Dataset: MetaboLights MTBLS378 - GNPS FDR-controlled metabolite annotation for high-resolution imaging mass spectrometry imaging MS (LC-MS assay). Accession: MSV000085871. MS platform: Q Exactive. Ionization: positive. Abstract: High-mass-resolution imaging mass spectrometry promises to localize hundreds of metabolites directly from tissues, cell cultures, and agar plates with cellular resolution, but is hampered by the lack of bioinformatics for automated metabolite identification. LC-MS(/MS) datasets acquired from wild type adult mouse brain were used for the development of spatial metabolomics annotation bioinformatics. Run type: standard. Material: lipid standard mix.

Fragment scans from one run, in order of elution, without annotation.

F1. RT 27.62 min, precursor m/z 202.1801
{"peak_list": [[202.180, 100.0], [144.139, 7.8], [118.943, 6.5], [102.092, 43.6], [100.113, 8.2], [57.940, 4.5]]}

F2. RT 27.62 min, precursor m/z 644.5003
{"peak_list": [[644.496, 58.1], [626.491, 100.0], [626.396, 7.3], [616.370, 4.9], [546.524, 36.3], [459.276, 6.0], [428.924, 4.5], [285.848, 4.1], [269.724, 4.4], [132.170, 4.2], [124.034, 4.4], [123.111, 4.6], [76.018, 4.2], [71.077, 52.2]]}

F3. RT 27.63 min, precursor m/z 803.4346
{"peak_list": [[803.434, 20.2], [767.457, 100.0]]}

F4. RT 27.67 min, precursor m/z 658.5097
{"peak_list": [[658.509, 100.0], [328.729, 7.3], [252.122, 6.8], [231.268, 7.1]]}

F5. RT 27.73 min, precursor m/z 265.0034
{"peak_list": [[265.003, 100.0], [256.004, 66.2], [241.989, 21.6], [225.108, 3.9], [223.977, 4.6], [84.018, 3.2], [80.949, 7.2], [71.018, 7.3], [71.014, 45.6], [54.032, 4.4]]}

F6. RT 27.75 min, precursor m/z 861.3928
{"peak_list": [[861.392, 100.0], [825.418, 88.5], [723.637, 9.4], [519.840, 7.0], [420.801, 6.9], [255.264, 6.6], [149.163, 6.1]]}

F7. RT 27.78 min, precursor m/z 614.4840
{"peak_list": [[614.484, 100.0], [587.416, 4.7], [498.676, 5.3], [434.300, 4.7], [415.254, 5.3], [126.065, 4.7], [71.039, 57.7]]}

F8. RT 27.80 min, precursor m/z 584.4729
{"peak_list": [[584.479, 100.0], [581.124, 10.4], [454.943, 9.3], [388.047, 7.9], [371.229, 13.9], [161.103, 7.7], [150.077, 7.1]]}

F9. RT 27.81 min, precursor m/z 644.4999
{"peak_list": [[644.500, 51.1], [626.490, 100.0], [546.522, 32.6], [248.670, 5.0], [208.271, 4.8], [150.628, 4.6], [136.751, 4.5], [82.755, 4.6], [72.451, 6.2], [72.447, 18.7]]}

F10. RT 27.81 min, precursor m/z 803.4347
{"peak_list": [[803.438, 17.1], [767.458, 100.0], [543.731, 3.1]]}

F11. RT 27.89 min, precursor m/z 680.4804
{"peak_list": [[663.452, 100.0], [641.698, 7.1], [609.062, 7.0], [126.171, 5.6], [103.062, 5.7], [82.023, 4.4]]}

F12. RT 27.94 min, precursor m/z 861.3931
{"peak_list": [[861.385, 100.0], [825.420, 84.7], [647.294, 7.6], [543.779, 7.3], [425.396, 7.1], [304.053, 6.6], [263.123, 6.4], [252.135, 5.4], [164.084, 5.5], [112.031, 5.0], [98.066, 5.3], [64.916, 4.4]]}

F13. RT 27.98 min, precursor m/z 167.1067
{"peak_list": [[149.024, 17.6], [99.092, 4.1], [94.960, 4.4], [82.990, 100.0], [56.026, 3.7]]}

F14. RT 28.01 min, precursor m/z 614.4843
{"peak_list": [[614.486, 100.0], [478.844, 7.7], [456.741, 5.7], [415.251, 7.5], [104.948, 4.0], [74.076, 3.9], [70.913, 4.2], [69.919, 4.9]]}

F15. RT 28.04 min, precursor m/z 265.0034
{"peak_list": [[265.004, 100.0], [256.003, 61.5], [241.988, 11.8], [223.975, 2.5], [135.998, 2.3], [80.949, 3.8]]}

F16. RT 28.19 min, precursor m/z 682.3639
{"peak_list": [[682.362, 100.0], [494.040, 2.8], [338.025, 3.1], [220.194, 2.4], [192.990, 2.3], [146.158, 2.6], [71.018, 21.1], [71.014, 13.6]]}

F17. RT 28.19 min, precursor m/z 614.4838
{"peak_list": [[614.485, 100.0], [418.294, 4.9], [415.251, 10.3], [409.654, 5.9], [404.973, 5.4], [373.287, 5.9], [369.355, 5.2], [259.989, 4.5], [249.203, 5.8], [215.888, 5.2], [181.151, 4.5], [172.117, 5.4], [116.944, 4.8], [61.025, 3.9]]}

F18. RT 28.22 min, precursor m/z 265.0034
{"peak_list": [[265.004, 100.0], [256.003, 68.1], [241.988, 9.6], [237.993, 2.8], [223.977, 3.7], [213.099, 2.1], [80.948, 2.7], [72.101, 10.1]]}

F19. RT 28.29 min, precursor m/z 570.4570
{"peak_list": [[570.455, 100.0], [553.436, 4.1], [409.673, 3.3], [388.310, 2.9], [371.229, 13.3], [335.009, 3.2], [191.049, 3.0], [171.860, 2.9], [85.077, 2.6], [73.033, 5.6], [73.030, 4.1]]}

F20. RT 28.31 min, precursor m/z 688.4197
{"peak_list": [[688.411, 100.0], [589.014, 8.9], [440.078, 8.0], [385.263, 7.4], [364.978, 7.0], [318.202, 7.7], [151.192, 6.5], [121.967, 7.2], [77.021, 5.1]]}

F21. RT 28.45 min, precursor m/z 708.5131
{"peak_list": [[708.521, 100.0], [690.419, 7.2], [663.452, 35.4], [502.805, 4.4], [215.077, 4.3], [184.074, 17.2], [146.831, 3.4], [123.865, 3.8]]}

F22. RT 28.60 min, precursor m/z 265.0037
{"peak_list": [[265.004, 100.0], [256.003, 73.3], [241.987, 6.5], [71.101, 14.9]]}

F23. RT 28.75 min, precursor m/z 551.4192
{"peak_list": [[506.361, 100.0], [488.350, 87.7], [453.957, 8.0], [444.901, 7.5], [408.384, 12.0], [315.008, 7.6], [248.746, 7.4], [202.821, 6.4], [196.942, 6.3], [184.074, 9.3], [172.955, 6.2], [131.099, 7.1], [83.902, 6.1], [81.105, 5.6]]}

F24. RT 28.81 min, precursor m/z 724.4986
{"peak_list": [[674.412, 18.3], [505.013, 17.6], [366.704, 15.6], [310.351, 14.8], [285.176, 12.9], [252.090, 13.9], [184.073, 100.0], [134.938, 15.3], [132.048, 13.6], [127.986, 13.0], [94.894, 13.4]]}

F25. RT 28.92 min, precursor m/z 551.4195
{"peak_list": [[506.360, 83.5], [488.350, 100.0], [408.384, 31.8], [362.292, 7.9], [309.891, 7.2], [305.311, 7.3], [297.773, 7.6], [184.073, 10.5], [159.989, 10.2], [128.886, 8.0], [106.000, 9.0], [92.983, 8.6], [68.966, 6.1], [52.910, 8.2]]}

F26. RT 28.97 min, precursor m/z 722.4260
{"peak_list": [[722.425, 100.0], [704.407, 7.3], [622.328, 6.2], [184.074, 34.3], [177.129, 3.4], [162.116, 3.5], [89.097, 3.1], [79.922, 3.0]]}

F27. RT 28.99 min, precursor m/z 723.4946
{"peak_list": [[723.502, 100.0], [625.530, 2.2], [475.109, 2.2], [434.258, 2.2], [245.980, 2.4], [184.074, 13.4], [158.810, 2.2]]}
